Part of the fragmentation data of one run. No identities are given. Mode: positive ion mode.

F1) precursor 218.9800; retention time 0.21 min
84.0809 (4), 84.9596 (2), 134.9986 (4), 153.0095 (1), 162.9935 (3), 172.9776 (3), 190.9884 (23), 191.9895 (3), 200.9727 (16), 201.9738 (2), 218.9835 (100)

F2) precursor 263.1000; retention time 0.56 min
60.0812 (7), 85.0284 (100), 145.0497 (12)

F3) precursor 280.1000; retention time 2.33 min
52.0305 (6), 53.0430 (6), 55.9715 (6), 102.0150 (7), 130.9775 (10), 136.8702 (7), 176.1423 (7), 180.1808 (7), 211.7892 (8), 280.0975 (100)

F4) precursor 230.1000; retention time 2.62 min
60.0812 (31), 127.0322 (100), 186.1059 (38)

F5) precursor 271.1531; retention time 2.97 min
93.0696 (4), 124.0756 (18), 194.1537 (100), 195.1567 (18), 196.1695 (13), 230.8923 (13), 248.9009 (5)

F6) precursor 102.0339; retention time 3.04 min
56.9652 (35), 59.0496 (4), 59.9306 (10), 60.9581 (15), 60.9868 (11), 61.9282 (7), 71.9521 (9), 78.9971 (23), 79.0180 (11), 84.9596 (40), 97.0075 (100)

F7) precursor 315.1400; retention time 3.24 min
170.0268 (100), 180.0839 (16), 194.1179 (12), 226.0897 (75)

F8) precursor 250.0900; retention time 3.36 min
82.9898 (4), 107.0494 (4), 129.9283 (4), 185.9275 (35), 202.1201 (21), 203.9378 (77), 207.9481 (5), 208.9432 (82), 215.9038 (4), 226.9538 (100), 241.2628 (5), 250.0869 (19)

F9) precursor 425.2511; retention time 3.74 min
114.8894 (3), 129.0547 (15), 425.2532 (100)

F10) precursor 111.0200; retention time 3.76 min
55.0547 (9), 55.9347 (8), 56.9652 (4), 68.9627 (6), 69.9342 (30), 70.9421 (22), 70.9581 (58), 83.0493 (4), 87.0041 (17), 88.0042 (100), 88.9525 (7), 88.9684 (20), 89.0019 (15), 97.0094 (44), 98.0071 (6)

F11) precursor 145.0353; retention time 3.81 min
62.9294 (8), 84.9598 (12), 97.0075 (8), 103.9554 (4), 117.0697 (9), 120.9645 (6), 121.9661 (39), 122.0191 (100)

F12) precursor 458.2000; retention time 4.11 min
55.9349 (23), 72.9376 (8), 81.0705 (5), 90.9477 (11), 97.9504 (4), 144.9590 (5), 159.9914 (4), 161.9258 (5), 165.9710 (6), 209.0140 (4), 245.0476 (27), 266.0604 (9), 267.0672 (82), 270.0547 (7), 271.0633 (19), 284.0698 (35), 285.0772 (100), 285.1045 (6), 328.0981 (26), 340.0981 (7), 349.1462 (78), 350.1500 (5), 367.1585 (8)

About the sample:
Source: Mus musculus
Acquired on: Q Exactive
Study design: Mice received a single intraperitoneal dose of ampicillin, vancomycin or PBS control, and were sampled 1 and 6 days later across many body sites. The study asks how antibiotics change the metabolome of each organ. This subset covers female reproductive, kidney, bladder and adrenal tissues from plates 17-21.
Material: kidney
Method: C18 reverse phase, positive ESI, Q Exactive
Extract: methanol-water (1:1)
Sex: female
Dataset: ABX 3D Mouse Plates 17-21
